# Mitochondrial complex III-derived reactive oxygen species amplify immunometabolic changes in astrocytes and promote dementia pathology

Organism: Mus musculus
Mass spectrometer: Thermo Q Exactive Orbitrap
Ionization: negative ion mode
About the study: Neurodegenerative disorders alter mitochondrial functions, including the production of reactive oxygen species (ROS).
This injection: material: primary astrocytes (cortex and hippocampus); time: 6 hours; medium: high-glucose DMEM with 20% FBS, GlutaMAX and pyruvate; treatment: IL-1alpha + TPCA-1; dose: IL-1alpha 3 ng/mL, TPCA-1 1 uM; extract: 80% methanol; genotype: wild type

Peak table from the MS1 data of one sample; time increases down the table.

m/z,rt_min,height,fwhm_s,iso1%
165.055,12.64,7.0e4,16,-
474.812,12.64,6.1e4,9,-
166.993,12.66,2.2e5,309,-
534.804,12.66,1.9e5,35,-
95.025,12.66,1.4e5,21,-
110.025,12.66,1.3e5,300,-
222.070,12.66,8.8e4,21,-
138.031,12.66,7.1e4,22,-
96.957,12.66,6.8e4,9,-
135.031,12.66,6.7e4,49,-
99.045,12.66,6.6e4,9,-
97.976,12.66,5.9e4,9,-
96.983,12.66,3.0e4,16,-
139.017,12.68,1.1e5,30,-
335.879,12.68,1.0e5,13,-
171.020,12.68,7.6e4,25,-
535.785,12.68,7.4e4,6,-
162.041,12.68,5.9e4,13,-
478.921,12.68,5.6e4,12,-
279.566,12.70,1.5e5,15,25
143.108,12.70,9.5e4,295,-
454.976,12.70,7.6e4,18,-
160.061,12.70,7.6e4,14,-
140.994,12.70,6.2e4,13,-
307.080,12.70,6.0e4,36,-
114.002,12.70,5.5e4,6,-
554.778,12.70,4.8e4,16,-
140.035,12.72,1.8e5,257,-
195.020,12.72,1.3e5,11,-
96.995,12.72,1.3e5,15,-
137.986,12.72,1.0e5,67,-
86.025,12.72,8.7e4,30,-
158.910,12.72,6.2e4,6,-
97.029,12.72,5.8e4,27,-
296.894,12.72,5.7e4,25,-
612.800,12.72,5.5e4,21,-
176.999,12.72,4.9e4,11,-
560.139,12.74,1.9e5,15,26
126.020,12.74,1.6e5,300,-
198.959,12.74,6.3e4,10,-
